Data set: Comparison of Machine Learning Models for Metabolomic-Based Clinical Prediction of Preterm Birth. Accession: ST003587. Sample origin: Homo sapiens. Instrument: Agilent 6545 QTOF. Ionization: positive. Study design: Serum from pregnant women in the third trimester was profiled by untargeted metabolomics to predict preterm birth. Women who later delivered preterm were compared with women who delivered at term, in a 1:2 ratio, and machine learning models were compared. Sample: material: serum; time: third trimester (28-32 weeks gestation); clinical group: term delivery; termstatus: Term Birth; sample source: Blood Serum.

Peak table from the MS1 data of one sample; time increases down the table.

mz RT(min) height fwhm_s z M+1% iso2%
327.146 7.75 3.3e2 2 - - -
271.190 7.75 1.3e3 4 - - -
260.097 7.75 8.3e2 4 - - -
333.165 7.75 4.6e2 5 - - -
229.199 7.75 4.5e2 9 - - -
252.183 7.75 3.3e2 8 - - -
351.177 7.76 1.8e3 4 1 23 -
321.145 7.76 3.2e2 2 - - -
213.128 7.77 4.6e2 3 - - -
180.101 7.78 5.3e2 4 - - -
247.130 7.78 3.3e2 5 - - -
261.144 7.78 3.0e2 3 - - -
323.182 7.79 6.1e2 4 - - -
97.007 7.79 3.0e2 9 - - -
255.167 7.79 8.5e2 4 - - -
89.940 7.79 4.0e2 24 - - -
263.161 7.80 1.8e3 7 - - -
265.177 7.80 4.9e2 14 - - -
316.188 7.80 4.6e2 3 - - -
297.167 7.80 3.3e2 5 - - -
172.169 7.81 6.4e2 5 - - -
69.515 7.81 3.2e2 12 - - -
112.967 7.81 3.7e2 8 - - -
242.284 7.84 1.0e3 3 - - -
405.187 7.84 8.4e2 3 - - -
214.253 7.85 5.7e2 7 - - -
86.517 7.85 3.8e2 13 - - -
180.136 7.85 1.3e3 4 - - -
391.208 7.86 4.3e2 4 - - -
293.135 7.86 4.1e2 5 - - -
253.177 7.86 1.8e3 3 - - -
483.255 7.86 1.1e3 4 - - -
251.125 7.86 5.8e2 4 - - -
413.136 7.86 4.8e2 9 - - -
335.181 7.87 5.1e2 4 - - -
461.272 7.87 4.4e2 2 - - -
601.365 7.87 3.2e2 6 - - -
411.197 7.87 5.7e2 4 - - -
247.167 7.87 3.4e2 3 - - -
184.985 7.87 3.0e2 4 - - -
337.162 7.88 3.6e2 3 - - -
119.960 7.89 6.5e2 34 - - -
535.338 7.89 8.4e2 12 - - -
623.388 7.89 3.5e2 8 - - -
557.841 7.89 3.2e2 7 - - -
262.178 7.89 3.1e2 1 - - -
431.260 7.90 6.9e2 6 - - -
503.317 7.90 6.6e2 7 - - -
82.022 7.90 3.7e2 10 - - -
122.096 7.90 3.6e2 9 - - -
403.265 7.91 1.6e3 12 1 21 -
557.339 7.91 6.3e2 9 - - -
340.284 7.91 4.9e2 6 - - -
513.313 7.91 6.6e2 10 2 62 -
579.362 7.92 5.5e2 13 - - -
295.151 7.92 5.0e2 12 - - -
207.135 7.92 4.1e2 6 - - -
279.192 7.92 3.5e2 8 - - -
295.187 7.92 3.4e2 4 - - -
583.253 7.92 5.3e2 2 - - -
90.976 7.92 3.8e2 6 - - -
447.289 7.93 1.5e3 10 1 26 -
359.239 7.93 5.2e2 12 - - -
491.313 7.94 1.1e3 11 - - -
239.162 7.94 1.0e3 3 - - -
633.254 7.94 4.7e2 3 - - -
198.974 7.94 4.3e2 3 - - -
491.801 7.94 4.0e2 11 - - -
258.534 7.95 8.2e2 3 - - -
535.827 7.95 3.8e2 8 - - -
315.213 7.95 3.7e2 4 - - -
291.156 7.95 3.6e2 11 - - -
178.014 7.95 1.7e3 4 2 27 -
158.519 7.95 1.5e3 4 2 23 -
238.020 7.95 8.6e2 2 - - -
150.016 7.95 6.6e2 3 - - -
459.068 7.95 5.9e2 4 - - -
321.166 7.95 5.3e2 3 - - -
261.145 7.95 3.1e2 2 - - -
219.047 7.96 1.2e3 4 - - -
302.999 7.96 9.0e2 3 - - -
162.038 7.96 5.3e2 2 - - -
171.027 7.96 4.6e2 3 - - -
180.012 7.96 3.2e2 2 - - -
179.013 7.96 7.1e2 4 - - -
135.945 7.96 5.2e2 105 - - -
236.073 7.96 4.5e2 4 - - -
175.024 7.96 3.2e2 2 - - -
95.049 7.96 3.2e2 2 - - -
138.006 7.97 3.1e2 3 - - -
265.177 7.98 3.2e2 10 - - -
385.220 7.98 8.0e2 4 - - -
367.210 7.98 6.6e2 6 - - -
212.088 7.98 5.0e2 4 - - -
379.208 7.99 4.3e2 4 - - -
469.287 8.00 8.9e2 10 2 44 -
172.169 8.00 8.0e2 5 - - -
425.260 8.00 6.3e2 11 - - -
277.141 8.01 8.8e2 6 - - -
61.508 8.02 5.4e2 65 - - -
273.145 8.02 3.3e2 4 - - -
447.775 8.02 4.2e2 9 - - -
249.146 8.05 1.1e3 12 - - -
385.137 8.05 4.8e2 3 - - -
339.178 8.05 3.0e2 4 - - -
247.130 8.06 7.6e2 4 - - -
225.148 8.06 4.5e2 3 - - -
223.130 8.07 5.0e2 5 - - -
105.934 8.07 3.9e2 2 - - -
219.898 8.08 3.0e2 7 - - -
261.109 8.08 4.5e2 4 - - -
321.145 8.08 3.5e2 3 - - -
209.153 8.09 4.1e2 5 - - -
381.232 8.10 3.4e2 3 - - -
221.151 8.11 1.5e3 8 - - -
307.187 8.11 1.1e3 4 - - -
212.088 8.11 7.7e2 4 - - -
293.172 8.11 4.7e2 25 - - -
385.221 8.12 7.5e2 4 - - -
178.122 8.12 3.9e2 3 - - -
417.245 8.12 3.2e2 2 - - -
232.601 8.12 3.1e2 2 - - -
425.213 8.14 8.2e2 4 - - -
265.104 8.15 6.9e2 5 - - -
305.171 8.16 4.4e2 6 - - -
142.976 8.16 4.1e2 42 - - -
369.224 8.16 1.8e3 4 - - -
86.517 8.16 4.3e2 16 - - -
88.509 8.17 4.5e2 3 - - -
325.161 8.17 3.7e2 7 - - -
102.970 8.19 1.6e3 135 - - -
257.070 8.19 4.7e2 3 - - -
299.182 8.19 1.0e3 3 - - -
432.309 8.20 6.7e2 4 - - -
265.149 8.20 4.3e2 3 - - -
414.299 8.21 9.0e2 3 - - -
450.319 8.21 8.9e2 3 - - -
244.637 8.21 6.0e2 3 - - -
472.302 8.21 1.6e3 3 1 24 -
606.382 8.22 5.5e2 5 - - -
97.008 8.22 3.2e2 5 - - -
299.146 8.23 9.8e2 4 - - -
219.135 8.23 7.8e2 5 - - -
264.164 8.23 4.4e2 6 - - -
608.373 8.23 4.2e2 7 2 58 -
265.176 8.23 4.1e2 5 - - -
240.121 8.23 1.8e3 4 - - -
309.129 8.23 3.5e2 3 - - -
213.147 8.24 3.9e2 2 - - -
69.515 8.24 3.6e2 4 - - -
223.167 8.24 3.5e2 6 - - -
943.988 8.24 3.1e2 4 - - -
405.188 8.24 1.5e3 4 1 25 -
253.140 8.24 7.2e2 4 - - -
155.570 8.24 4.6e2 4 - - -
586.360 8.25 4.9e2 10 - - -
275.122 8.26 4.7e2 3 - - -
343.207 8.26 3.7e2 4 - - -
425.135 8.26 9.7e2 3 - - -
404.206 8.26 6.0e2 3 - - -
316.188 8.26 4.6e2 2 - - -
387.179 8.27 8.4e2 3 - - -
258.279 8.27 3.5e2 4 - - -
564.347 8.28 5.9e2 11 - - -
269.207 8.28 3.7e2 2 - - -
105.953 8.28 3.1e2 7 - - -
291.206 8.29 4.5e2 3 - - -
393.214 8.29 4.0e2 2 - - -
259.130 8.29 3.8e2 7 - - -
303.216 8.29 1.2e3 4 - - -
374.227 8.29 3.3e2 5 - - -
285.205 8.30 1.5e3 3 - - -
191.599 8.30 6.9e2 4 - - -
542.334 8.30 5.6e2 11 2 55 -
520.320 8.31 5.8e2 13 - - -
335.182 8.31 5.6e2 6 - - -
347.181 8.31 4.8e2 4 - - -
307.150 8.31 3.5e2 9 - - -
279.156 8.32 3.6e2 4 - - -
72.937 8.32 3.1e2 4 - - -
520.822 8.33 4.0e2 5 - - -
69.515 8.33 3.1e2 7 - - -
219.898 8.33 3.0e2 5 - - -
498.308 8.33 6.6e2 10 2 49 -
253.177 8.33 5.0e2 8 - - -
280.189 8.34 7.5e2 6 - - -
89.939 8.35 3.7e2 13 - - -
99.003 8.35 4.4e2 28 - - -
305.208 8.35 3.4e2 6 - - -
254.120 8.36 1.5e3 3 - - -
412.319 8.37 4.5e2 5 - - -
279.192 8.37 7.6e2 10 - - -
255.157 8.37 5.1e2 6 - - -
637.411 8.37 5.1e2 15 - - -
453.178 8.38 1.2e3 4 - - -
476.186 8.38 8.6e2 3 - - -
311.146 8.38 7.1e2 8 - - -
459.195 8.38 5.9e2 4 - - -
233.591 8.38 5.8e2 4 - - -
449.166 8.38 3.5e2 3 - - -
